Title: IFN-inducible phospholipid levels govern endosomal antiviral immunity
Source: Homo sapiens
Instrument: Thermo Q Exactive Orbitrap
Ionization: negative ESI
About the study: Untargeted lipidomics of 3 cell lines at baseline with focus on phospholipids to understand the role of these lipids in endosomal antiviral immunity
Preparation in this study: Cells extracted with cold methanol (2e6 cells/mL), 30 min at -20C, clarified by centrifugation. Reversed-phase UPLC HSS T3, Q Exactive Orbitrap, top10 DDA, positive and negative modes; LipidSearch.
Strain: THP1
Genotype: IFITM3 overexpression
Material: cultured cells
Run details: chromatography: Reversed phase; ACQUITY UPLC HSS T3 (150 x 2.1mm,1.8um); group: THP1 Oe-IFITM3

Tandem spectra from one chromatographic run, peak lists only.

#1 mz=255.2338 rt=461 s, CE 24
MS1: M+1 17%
253.2172 2
255.2335 100

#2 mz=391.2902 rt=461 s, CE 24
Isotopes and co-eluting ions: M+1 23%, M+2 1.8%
59.0125 100

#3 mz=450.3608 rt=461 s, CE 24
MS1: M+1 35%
59.0125 100
65.9628 13
78.9063 13
92.0723 18
372.3049 15

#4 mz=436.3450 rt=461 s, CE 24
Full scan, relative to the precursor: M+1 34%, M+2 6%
59.0125 100
74.0347 26
101.8684 25
107.0558 27
125.0198 31
292.8556 35

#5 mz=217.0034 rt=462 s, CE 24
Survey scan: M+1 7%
59.0125 100
61.9870 10
171.8849 17
174.9919 59
215.0094 27
217.0024 42

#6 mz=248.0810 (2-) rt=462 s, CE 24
53.2896 11
61.9638 16
63.9239 10
70.1678 12
70.6805 12
123.3597 13
174.9115 13
248.0804 100
300.9334 15

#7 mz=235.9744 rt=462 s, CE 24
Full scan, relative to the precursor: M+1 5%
59.0125 100
191.9843 6

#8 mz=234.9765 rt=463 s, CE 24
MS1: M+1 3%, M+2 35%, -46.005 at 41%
59.0125 100
61.9869 4
191.9841 6
207.9533 4
208.9492 3
234.9764 4

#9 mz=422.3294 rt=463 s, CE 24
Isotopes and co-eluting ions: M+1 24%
55.0349 70
61.9868 95
89.0235 90
164.8007 100
196.9236 96
246.3035 100

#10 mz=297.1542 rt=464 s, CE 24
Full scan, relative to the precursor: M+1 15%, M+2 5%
61.9870 2
70.0473 2
77.9176 2
79.0366 3
92.0743 4
226.0288 2
297.1538 100

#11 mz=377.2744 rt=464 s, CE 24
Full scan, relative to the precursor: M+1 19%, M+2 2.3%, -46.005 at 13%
55.5178 66
65.6373 66
119.3521 79
184.8156 100

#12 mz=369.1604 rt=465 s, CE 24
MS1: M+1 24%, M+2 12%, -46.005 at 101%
58.2937 83
60.6361 81
87.3035 77
90.8205 83
140.4611 98
192.3382 89
303.1971 100

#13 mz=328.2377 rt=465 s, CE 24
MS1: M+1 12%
59.0124 14
92.0768 13
96.1008 11
185.8433 12
228.8656 12
262.0652 12
283.2438 30
326.1882 100
328.2349 17

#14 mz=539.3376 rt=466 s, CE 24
61.9868 8
75.0392 6
134.9778 5
152.9947 6
311.2968 100
312.2997 14
393.3438 6
433.1813 6
480.3102 8
514.5745 6
539.3356 28

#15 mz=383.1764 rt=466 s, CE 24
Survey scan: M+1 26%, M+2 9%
59.0125 100
63.9549 8
92.0743 10
140.0780 7
146.1534 8
174.9375 10
266.3273 10
279.9646 9
297.1537 13
323.1538 35
324.1535 13

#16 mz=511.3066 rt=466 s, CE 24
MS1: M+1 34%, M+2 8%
115.0920 24
132.9893 23
152.9952 30
158.0661 25
224.1658 30
283.2647 100
502.9708 32
511.3058 43

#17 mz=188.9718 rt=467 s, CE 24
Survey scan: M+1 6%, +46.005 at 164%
59.0124 27
61.9869 20
111.9975 11
121.0283 13
159.0144 44
160.0170 13
160.9762 100
188.9718 15

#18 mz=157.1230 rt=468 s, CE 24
57.9743 5
59.0124 12
92.0731 4
98.9380 5
99.9245 3
100.9325 30
113.0961 7
113.9252 20
115.9197 100
116.9275 5
157.1228 70

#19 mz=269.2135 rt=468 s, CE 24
59.0125 62
82.0274 11
133.9967 12
152.9356 13
237.8741 16
267.2328 24
269.2133 100

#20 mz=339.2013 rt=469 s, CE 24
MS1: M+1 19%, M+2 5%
58.1680 1
74.7461 1
75.5127 1
110.5308 1
124.0410 1
131.4337 1
137.5848 1
339.2007 100

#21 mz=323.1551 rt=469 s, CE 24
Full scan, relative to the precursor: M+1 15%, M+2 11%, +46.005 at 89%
73.0971 19
191.0566 31
281.7181 21
323.1533 100

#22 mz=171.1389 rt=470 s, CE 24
59.0125 8
61.9774 8
63.0426 7
63.9140 8
89.0232 25
92.0729 17
112.9456 8
127.0757 9
127.1121 24
154.9466 14
171.1384 100

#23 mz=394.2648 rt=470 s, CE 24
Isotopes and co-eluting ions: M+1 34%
59.0125 100
60.0282 8
61.9870 21
173.1322 8
211.0153 10
311.1701 21

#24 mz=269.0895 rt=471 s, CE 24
59.0126 100
68.0181 13
102.9454 12
237.8711 28
267.2331 33

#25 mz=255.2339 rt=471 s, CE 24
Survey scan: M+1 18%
253.2182 2
255.2335 100

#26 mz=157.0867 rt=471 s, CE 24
57.9743 8
59.0125 9
89.0230 4
98.9380 5
99.9248 6
100.9325 30
111.0807 4
113.0964 8
113.9251 21
115.9197 100
116.9278 5
139.0753 4
157.0866 20

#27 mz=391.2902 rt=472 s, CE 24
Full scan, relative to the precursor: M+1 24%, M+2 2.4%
59.0125 100

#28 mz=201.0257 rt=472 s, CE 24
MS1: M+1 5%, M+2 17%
59.0126 87
61.9870 18
62.9704 9
116.9276 79
199.1335 37
199.1705 100
201.0255 24

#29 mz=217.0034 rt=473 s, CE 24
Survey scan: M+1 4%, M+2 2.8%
59.0126 100
61.9868 11
162.9760 9
171.8854 17
174.9917 50
215.0109 18
217.0034 57

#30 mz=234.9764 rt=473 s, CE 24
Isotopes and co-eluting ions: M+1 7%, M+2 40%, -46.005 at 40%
59.0125 100
140.8791 3
175.9620 4
191.9837 8
207.9518 8
208.9510 4

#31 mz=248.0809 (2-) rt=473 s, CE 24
53.2491 10
67.2084 11
103.6914 11
179.0218 14
192.7564 12
210.3194 11
248.0805 100
270.9017 13
292.4323 12

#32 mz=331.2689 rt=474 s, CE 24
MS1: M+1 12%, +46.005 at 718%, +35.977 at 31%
61.0447 17
67.0205 19
144.0301 26
331.2695 100

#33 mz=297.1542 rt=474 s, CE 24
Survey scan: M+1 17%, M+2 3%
93.9622 2
169.9338 2
297.1537 100

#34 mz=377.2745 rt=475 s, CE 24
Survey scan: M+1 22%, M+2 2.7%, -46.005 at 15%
59.8373 78
65.3122 79
67.7790 100
69.1376 78
122.5129 86
163.4386 85

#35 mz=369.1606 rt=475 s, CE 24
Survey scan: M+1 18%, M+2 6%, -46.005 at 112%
77.4517 79
91.5163 83
95.7029 82
99.6148 80
105.3452 75
132.7132 92
143.9902 83
180.0225 87
180.0872 100
323.5524 93

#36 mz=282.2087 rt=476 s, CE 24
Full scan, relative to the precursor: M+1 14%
82.0924 39
101.0648 44
282.2069 100

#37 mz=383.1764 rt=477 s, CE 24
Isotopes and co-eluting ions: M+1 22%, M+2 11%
51.0723 6
59.0126 100
203.8646 10
323.1551 25
324.1547 13

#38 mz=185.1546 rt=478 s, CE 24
59.0125 13
60.9852 10
61.9869 14
63.9520 9
100.9328 15
115.9194 24
185.1542 100

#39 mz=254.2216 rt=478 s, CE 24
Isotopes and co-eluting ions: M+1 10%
115.1401 7
210.2414 6
254.2211 100

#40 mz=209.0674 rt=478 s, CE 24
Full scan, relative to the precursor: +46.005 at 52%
76.9687 28
92.0747 25
96.9318 24
209.0671 100

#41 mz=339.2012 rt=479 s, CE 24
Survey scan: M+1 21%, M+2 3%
56.0878 1
61.9869 1
96.8832 1
117.0188 1
165.1140 1
183.0124 1
229.0222 1
302.0097 1
339.2008 100

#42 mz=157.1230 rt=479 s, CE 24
57.9744 4
59.0124 11
92.0763 3
97.0647 4
98.9379 8
99.9248 5
100.9324 28
113.0962 9
113.9253 21
115.9196 100
116.9278 7
157.1228 78

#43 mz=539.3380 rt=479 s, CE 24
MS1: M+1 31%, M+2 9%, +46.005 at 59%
51.0325 11
61.9870 28
92.0755 30
107.9394 14
152.9950 22
153.0934 17
193.0464 17
204.8503 17
270.9528 16
311.2970 100
312.3017 29
383.0795 16
539.3354 67

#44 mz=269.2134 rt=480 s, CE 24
59.0125 100
211.0710 12
237.8716 15
267.2335 16
269.2136 96

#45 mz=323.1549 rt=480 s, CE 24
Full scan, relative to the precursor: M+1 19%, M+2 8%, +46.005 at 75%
55.6841 13
84.1830 18
89.3799 15
109.6017 15
116.8640 16
117.6217 15
140.3429 16
255.4600 17
288.6466 18
323.1533 100

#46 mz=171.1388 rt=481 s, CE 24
61.9869 10
75.0510 9
79.9078 9
89.0230 29
101.9208 10
125.8909 15
127.1118 38
153.0923 13
154.9471 15
166.1067 10
171.1387 100

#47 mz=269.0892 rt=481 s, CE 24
59.0125 100
119.1372 12
137.9657 15
145.1289 14
179.0796 16
237.8708 26
267.1993 18

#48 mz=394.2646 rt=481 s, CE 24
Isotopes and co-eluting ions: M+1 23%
56.0246 10
59.0125 100
61.9869 42
69.0955 9
98.9370 10
311.1680 16
325.1857 20

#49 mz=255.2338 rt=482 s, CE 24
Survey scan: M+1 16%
253.2180 17
255.2335 100

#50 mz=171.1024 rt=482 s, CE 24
66.9788 6
80.0010 9
83.0237 14
89.0231 14
89.9686 6
99.0805 8
125.0958 11
127.1120 24
154.9471 11
171.1022 100

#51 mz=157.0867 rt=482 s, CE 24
57.9744 5
59.0123 10
98.9379 5
100.9324 30
111.0802 4
113.0959 9
113.9253 22
115.9197 100
116.9270 5
157.0868 17
